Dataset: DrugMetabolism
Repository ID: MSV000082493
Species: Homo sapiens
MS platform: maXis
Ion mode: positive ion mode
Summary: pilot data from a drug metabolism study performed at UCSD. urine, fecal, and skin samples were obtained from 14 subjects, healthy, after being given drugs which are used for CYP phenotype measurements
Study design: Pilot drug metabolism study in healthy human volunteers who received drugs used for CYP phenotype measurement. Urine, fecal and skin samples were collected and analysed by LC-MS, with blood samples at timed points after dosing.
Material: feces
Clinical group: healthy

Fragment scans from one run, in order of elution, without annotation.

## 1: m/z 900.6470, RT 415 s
# mz abundance
99.0776 280
101.0924 670
117.0847 292
175.1309 426
217.1075 280
321.8998 341
331.9665 414
351.7439 353
358.7074 378
360.2535 280
417.0224 353
438.3046 305
474.8742 305
503.6583 317
505.3715 329
507.8087 280
508.3127 305
563.3710 378
593.1283 402
621.4213 353
675.7315 353
679.4662 366
720.0575 305
753.0754 305
793.9695 329
859.8439 500
897.6866 305
900.6498 999

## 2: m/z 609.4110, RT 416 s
# mz abundance
108.0811 104
117.0867 196
166.1321 91
175.1280 144
189.1143 104
192.1865 101
213.1237 235
229.9756 95
247.1746 124
261.1311 166
281.0872 114
290.1523 235
307.3095 85
310.3112 134
311.2795 82
337.0923 118
349.8742 108
357.7071 147
386.2233 88
444.2477 85
463.3045 85
505.3466 91
513.8555 85
563.5473 104
566.0120 98
585.0226 91
607.5877 153
609.4100 999

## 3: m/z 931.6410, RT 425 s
# mz abundance
99.0777 36
117.0878 37
188.0003 39
216.1738 29
273.1844 66
274.1542 29
281.0594 32
287.1799 30
331.2361 37
337.1082 61
447.3189 52
506.3302 33
564.3809 56
589.3499 39
620.8598 33
700.2467 54
797.4835 36
821.1226 36
822.5414 40
825.0591 33
908.9632 30
911.6208 30
921.1259 37
927.7629 34
929.1647 114
929.2046 72
929.6714 56
931.6498 999

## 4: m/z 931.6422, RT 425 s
# mz abundance
81.0276 56
117.0846 48
174.0687 37
215.1483 54
218.1884 59
244.1653 49
341.1896 38
342.9179 54
356.0730 57
436.1011 49
445.3446 59
447.2975 81
476.8533 46
622.0187 43
707.0551 43
719.4796 38
737.5136 56
749.0532 40
777.7291 37
840.5784 37
869.0328 37
888.6696 46
928.1526 38
928.7072 45
929.1735 86
929.6545 78
929.7101 77
931.6450 999

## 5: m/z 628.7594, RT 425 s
# mz abundance
99.0768 114
117.0789 216
117.9544 103
167.0378 95
167.0605 270
175.1339 213
221.0043 179
233.1708 99
262.1290 95
284.0580 133
294.9402 106
325.2127 137
337.1103 148
360.7480 95
363.1295 95
387.2163 114
430.2981 106
443.3975 95
447.2904 106
453.8161 95
498.3273 110
512.7858 129
513.2327 99
565.0043 106
603.9741 103
606.9999 110
626.0393 201
628.7532 999

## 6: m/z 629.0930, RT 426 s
# mz abundance
87.0408 115
124.0675 124
157.1233 239
175.1335 133
176.1429 110
225.0410 110
251.0614 120
267.1756 110
286.8448 124
287.0391 120
287.1878 170
313.8995 157
327.1390 198
358.1880 115
366.1489 129
373.3000 129
388.2231 129
417.7469 143
425.0494 166
425.1808 157
456.2679 189
468.2888 133
496.3300 115
617.7255 157
619.3961 184
621.4233 110
622.4076 143
629.0932 999

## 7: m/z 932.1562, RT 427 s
# mz abundance
99.0761 60
115.0738 50
147.0986 26
293.1941 26
337.0969 49
383.7214 32
435.9062 27
495.3228 26
506.3437 27
526.3443 24
534.3754 42
561.4346 32
564.3981 29
598.9117 45
600.8906 24
646.9160 40
737.5175 30
825.0821 27
825.3281 38
845.4389 28
866.9466 29
923.7639 32
929.1422 50
929.6581 134
930.1804 59
930.2371 26
930.6417 31
932.1482 999

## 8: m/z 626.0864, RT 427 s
# mz abundance
541.0045 48
622.0291 161
623.0329 999
624.0333 179

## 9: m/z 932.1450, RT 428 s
# mz abundance
101.0934 37
115.0740 36
117.0855 59
233.1764 26
237.9623 31
273.1773 36
297.1990 36
328.7439 29
375.7687 30
398.7740 28
446.2733 26
489.5293 29
546.3934 39
563.4083 28
621.4140 47
796.5527 42
824.5931 30
845.8985 26
869.0525 28
869.9859 29
891.6310 26
915.5826 34
924.8471 38
929.1705 181
929.6769 127
929.9513 36
930.1701 56
932.1478 999

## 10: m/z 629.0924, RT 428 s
# mz abundance
117.0784 70
135.0726 70
137.1024 75
155.0900 77
157.1207 121
159.1285 57
175.1316 77
204.0970 90
205.1414 68
233.1120 62
234.0322 55
234.1760 75
244.1649 55
247.0469 95
251.0723 57
290.1473 92
325.2937 62
336.0170 68
344.8983 68
357.1942 62
358.6967 79
429.3072 62
525.8457 59
541.6428 57
563.3704 112
570.0363 57
603.3909 57
629.0939 999

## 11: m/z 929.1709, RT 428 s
# mz abundance
99.0750 337
157.1169 300
159.1234 287
174.1378 450
175.1272 524
195.1411 437
209.0162 325
215.1611 287
221.1479 337
224.1659 375
229.0449 425
255.1602 312
324.1804 312
377.0295 300
398.7821 375
445.0734 325
447.2947 649
450.3182 312
621.4368 799
622.4232 337
654.9739 312
737.5260 599
825.9761 350
861.1500 362
887.5433 300
911.0660 312
921.1539 350
929.1721 999

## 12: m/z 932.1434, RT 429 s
# mz abundance
117.0865 48
119.9504 41
157.1052 37
203.0900 34
270.9230 29
273.1863 46
302.7111 30
339.1051 33
498.9796 37
533.2729 36
563.3776 67
592.0125 36
621.4139 54
769.3819 34
776.5277 36
795.5635 34
798.7239 33
849.9985 44
851.8828 30
928.1937 38
928.7167 36
929.1606 111
929.2216 52
929.4182 40
929.6738 101
930.1570 61
930.5496 36
932.1455 999

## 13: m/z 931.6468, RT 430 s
# mz abundance
117.0879 32
215.1470 27
235.1619 29
285.9265 23
314.2198 28
331.2267 65
360.7590 21
365.1315 21
390.2548 24
412.9662 24
505.3366 37
531.0312 30
621.4333 32
655.3560 22
737.5146 47
795.5490 24
803.0541 26
835.9722 24
843.1827 22
845.3227 22
848.9279 34
853.6013 31
866.0463 27
911.6487 23
928.6724 23
929.1662 65
929.6621 111
931.6456 999

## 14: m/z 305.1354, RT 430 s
# mz abundance
105.0623 257
116.9671 271
147.0972 314
162.0634 314
188.1013 228
191.8646 243
193.0135 999
194.0195 599
194.8978 514
232.8775 342
234.8924 871
235.9102 428
237.9134 400
240.8825 286
247.9772 286
251.8900 314
252.8881 414
258.8825 428
262.9026 300
263.8907 585
264.8907 286
271.1340 243
282.8950 542
282.9247 314
285.1395 257
298.9069 300
300.9036 357
302.7477 286

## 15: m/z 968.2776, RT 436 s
# mz abundance
149.0419 157
223.0602 179
239.0946 113
281.0508 254
285.0173 154
299.0588 396
355.0713 691
356.0674 619
357.0696 383
359.0305 223
359.0702 148
364.1267 126
371.0978 895
372.1034 324
373.0975 170
407.2273 104
429.0893 999
430.0879 220
431.0813 132
445.1175 443
446.1322 273
447.1194 248
519.1528 182
520.1575 138
593.1680 179
889.2279 104
949.2598 119
966.6661 132

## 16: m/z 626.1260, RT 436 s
# mz abundance
541.0058 37
622.0287 143
623.0322 999
624.0342 190

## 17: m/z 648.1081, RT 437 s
# mz abundance
117.0908 68
119.0871 41
175.1307 85
197.1125 56
222.1332 53
232.1635 53
233.0733 41
240.0176 43
261.1363 77
267.1804 49
305.1339 49
337.1041 999
338.0966 55
340.3418 43
348.0771 53
357.1585 51
358.6937 60
363.1984 53
398.7677 55
423.9432 43
438.3012 56
447.2856 66
497.3300 53
539.8336 49
569.8524 58
598.9922 43
602.0470 47
634.6575 53

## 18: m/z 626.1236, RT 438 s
# mz abundance
622.0263 115
623.0318 999
624.0347 177

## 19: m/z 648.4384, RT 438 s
# mz abundance
99.0752 75
123.1131 50
165.9814 32
166.1270 110
185.1108 37
186.1214 47
233.0976 46
251.8098 53
259.9702 34
266.2883 53
286.8518 44
293.1696 31
337.1056 999
338.1136 108
358.1989 35
389.2581 46
409.2677 35
425.3914 35
447.2996 40
470.0716 46
483.3549 37
495.3155 37
504.3377 55
515.1169 37
528.9615 46
536.9384 35
597.3073 38
634.6687 37

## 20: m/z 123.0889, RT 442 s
# mz abundance
122.0681 315
122.0934 645
123.0329 261
123.0903 999
